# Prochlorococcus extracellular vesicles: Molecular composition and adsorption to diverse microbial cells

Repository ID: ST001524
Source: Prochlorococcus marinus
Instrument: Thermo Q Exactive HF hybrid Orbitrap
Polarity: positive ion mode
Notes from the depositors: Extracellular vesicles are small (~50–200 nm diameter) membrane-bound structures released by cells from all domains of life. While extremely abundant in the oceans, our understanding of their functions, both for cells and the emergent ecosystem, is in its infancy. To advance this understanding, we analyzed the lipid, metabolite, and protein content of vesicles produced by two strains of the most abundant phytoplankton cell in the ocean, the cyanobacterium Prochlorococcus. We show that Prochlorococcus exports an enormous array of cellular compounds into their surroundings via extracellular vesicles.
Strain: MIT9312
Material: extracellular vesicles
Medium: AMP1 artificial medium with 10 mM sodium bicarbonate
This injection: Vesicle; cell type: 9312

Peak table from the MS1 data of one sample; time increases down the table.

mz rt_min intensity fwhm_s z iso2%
154.080 7.62 4.7e4 38 - -
199.119 7.62 4.3e4 134 - -
334.022 7.62 3.9e4 16 - -
193.109 7.64 9.2e4 111 - -
130.061 7.64 6.7e4 96 - -
137.071 7.64 5.8e4 139 - -
184.108 7.64 5.6e4 139 - -
245.150 7.64 5.2e4 140 - -
207.124 7.64 4.5e4 124 - -
150.077 7.64 3.9e4 49 - -
450.150 7.64 3.9e4 29 - -
136.087 7.65 3.3e5 164 - -
531.201 7.65 2.8e5 140 - -
224.128 7.65 2.4e5 237 - -
163.098 7.65 2.2e5 133 - -
157.108 7.65 1.4e5 117 - -
176.093 7.65 1.3e5 109 - -
373.094 7.65 1.3e5 281 - -
139.050 7.65 1.2e5 21 - -
367.094 7.65 1.2e5 53 - -
99.067 7.65 8.4e4 200 - -
257.150 7.65 6.4e4 126 - -
107.050 7.65 4.8e4 51 - -
159.113 7.65 4.7e4 164 - -
187.127 7.65 4.5e4 10 - -
196.108 7.65 4.2e4 161 - -
154.061 7.65 4.2e4 17 - -
158.081 7.65 4.1e4 6 - -
156.042 7.67 2.0e5 206 - -
186.124 7.67 1.8e5 125 - -
150.103 7.67 9.7e4 129 - -
163.033 7.67 8.2e4 35 - -
103.098 7.67 7.5e4 31 - -
141.547 7.67 7.2e4 48 - -
206.104 7.67 5.2e4 138 - -
182.092 7.67 4.9e4 159 - -
198.124 7.67 4.8e4 87 - -
152.093 7.67 4.5e4 57 - -
153.113 7.67 4.1e4 86 - -
120.973 7.67 4.1e4 17 - -
218.104 7.67 4.0e4 37 - -
168.077 7.69 5.6e4 248 - -
134.103 7.69 5.6e4 23 - -
140.107 7.69 5.1e4 40 - -
189.114 7.69 4.5e4 115 - -
183.073 7.70 6.4e4 42 - -
227.139 7.70 3.9e4 15 - -
274.057 7.72 8.0e4 20 - -
157.098 7.72 7.7e4 149 - -
186.944 7.72 6.2e4 19 - -
156.991 7.72 4.9e4 41 - -
256.059 7.72 4.2e4 32 - -
116.144 7.72 3.9e4 29 - -
131.118 7.73 3.5e5 219 - -
165.062 7.73 1.5e5 52 - -
209.052 7.73 9.1e4 63 - -
124.044 7.73 6.7e4 30 - -
82.014 7.73 5.1e4 58 - -
181.031 7.73 4.8e4 29 - -
143.048 7.73 3.9e4 30 - -
124.041 7.75 1.8e5 40 - -
587.454 7.75 1.7e5 181 - -
275.091 7.75 1.4e5 111 - -
187.108 7.75 1.0e5 210 - -
122.007 7.75 7.4e4 34 - -
179.054 7.75 7.3e4 78 - -
120.102 7.75 4.5e4 24 - -
250.051 7.76 3.3e5 232 - -
85.040 7.76 1.8e5 111 - -
251.223 7.76 8.5e4 106 - -
167.068 7.76 4.4e4 56 - -
156.077 7.78 8.2e4 114 - -
187.144 7.78 7.9e4 322 - -
137.984 7.78 4.6e4 29 - -
180.044 7.80 3.9e5 65 1 -
165.071 7.80 1.4e5 83 - -
113.091 7.81 1.7e5 174 - -
165.102 7.81 4.2e4 8 - -
415.104 7.81 4.0e4 9 - -
87.094 7.83 2.5e5 22 - -
142.119 7.83 2.2e5 9 - -
125.038 7.83 2.1e5 75 - -
151.035 7.83 1.4e5 101 - -
90.056 7.83 4.1e4 28 - -
141.051 7.84 1.9e5 75 - -
201.039 7.86 8.2e4 28 - -
182.078 7.86 4.9e4 78 - -
354.051 7.88 9.4e4 282 - -
141.077 7.89 6.8e4 87 - -
294.032 7.92 6.9e4 25 - -
235.143 7.92 6.4e4 39 - -
148.097 7.94 3.3e5 160 - -
292.035 7.94 1.7e5 26 - -
130.097 7.94 9.1e4 84 - -
141.202 7.94 6.0e4 8 - -
349.994 7.94 5.4e4 22 - -
141.026 7.94 4.4e4 4 - -
351.991 7.94 3.9e4 20 - -
80.949 7.96 2.2e5 64 - -
167.079 7.96 4.9e4 9 - -
317.196 7.97 1.8e5 28 - -
82.946 7.97 9.3e4 66 - -
177.965 7.97 7.1e4 18 - -
96.922 7.97 5.5e4 48 - -
273.148 7.99 1.1e5 19 - -
296.046 7.99 5.6e4 17 - -
276.196 8.00 1.2e5 79 - -
328.000 8.00 4.5e4 29 - -
225.131 8.00 4.3e4 54 - -
166.108 8.02 1.9e5 18 - -
240.142 8.02 7.0e4 72 - -
217.894 8.02 6.4e4 50 - -
275.853 8.02 4.2e4 22 - -
161.033 8.05 8.7e4 37 - -
191.104 8.07 5.0e4 21 - -
223.033 8.07 4.1e4 29 - -
242.223 8.08 4.3e5 69 - -
319.194 8.08 6.9e4 18 - -
195.088 8.08 5.3e4 213 - -
203.043 8.08 5.2e4 35 - -
144.081 8.08 5.1e4 18 - -
98.097 8.08 4.8e4 25 - -
179.962 8.08 4.7e4 19 - -
115.059 8.08 4.2e4 10 - -
91.030 8.10 4.2e4 39 - -
173.082 8.10 3.9e4 77 - -
250.144 8.12 4.2e4 36 - -
84.081 8.12 3.9e4 23 - -
354.036 8.13 9.8e4 61 - -
243.226 8.13 6.1e4 57 - -
215.897 8.13 5.5e4 33 - -
277.898 8.13 3.9e4 23 - -
191.089 8.16 1.4e5 22 - -
140.057 8.16 5.3e4 97 - -
196.865 8.16 4.4e4 10 - -
120.056 8.18 4.4e4 92 - -
142.948 8.19 1.3e5 78 - -
300.181 8.19 4.2e4 18 - -
208.116 8.23 1.6e5 22 - -
292.023 8.24 4.5e4 34 - -
252.144 8.24 3.9e4 35 - -
142.119 8.27 1.8e5 15 - -
198.862 8.27 4.7e4 29 - -
87.092 8.29 5.1e5 4 - -
215.094 8.29 1.3e5 103 - -
164.930 8.29 1.3e5 54 - -
114.103 8.29 1.2e5 6 - -
129.102 8.29 1.2e5 133 - -
156.113 8.29 8.0e4 4 - -
270.148 8.29 7.0e4 59 - -
175.108 8.29 4.4e4 9 - -
352.201 8.31 8.0e4 94 - -
365.207 8.31 3.9e4 35 - -
221.128 8.32 1.4e5 84 - -
89.071 8.32 7.6e4 7 - -
224.036 8.32 4.1e4 75 - -
203.007 8.34 1.4e5 90 - -
214.943 8.34 5.4e4 52 - -
260.965 8.34 5.2e4 30 - -
383.218 8.40 4.7e4 34 - -
183.975 8.42 7.5e4 74 - -
311.068 8.42 5.2e4 51 - -
761.087 8.43 3.9e4 9 - -
182.190 8.45 7.8e4 30 - -
162.112 8.46 1.1e5 16 - -
121.975 8.51 7.8e4 63 - -
89.071 8.51 5.7e4 12 - -
214.099 8.53 2.1e5 99 - -
116.144 8.57 4.7e4 9 - -
142.119 8.59 1.5e5 40 - -
84.058 8.59 5.0e4 28 - -
260.011 8.59 4.1e4 6 - -
115.059 8.59 4.1e4 31 - -
183.143 8.61 9.9e4 71 - -
224.032 8.61 4.4e4 15 - -
119.082 8.62 3.4e5 4 - -
93.022 8.62 4.7e4 30 - -
150.066 8.62 3.9e4 19 - -
89.071 8.64 5.9e4 9 - -
345.003 8.65 9.1e4 85 - -
244.033 8.67 8.5e4 88 - -
213.233 8.67 7.4e4 17 - -
716.025 8.68 2.0e5 110 - -
757.093 8.68 8.2e4 65 - -
192.062 8.72 1.1e5 120 - -
185.031 8.73 5.0e4 8 - -
343.006 8.75 9.5e4 88 - -
341.009 8.75 5.7e4 54 - -
119.082 8.76 3.2e5 6 - -
294.885 8.76 4.0e4 17 - -
120.056 8.78 4.3e4 11 - -
113.046 8.78 4.1e4 16 - -
733.996 8.80 4.2e4 19 - -
194.085 8.81 4.0e5 108 - -
759.089 8.81 6.7e4 38 - -
537.166 8.84 5.1e4 70 - -
713.566 8.86 5.9e4 12 - -
101.071 8.88 5.5e5 24 - -
722.016 8.89 1.2e5 91 - -
155.154 8.91 5.1e4 11 - -
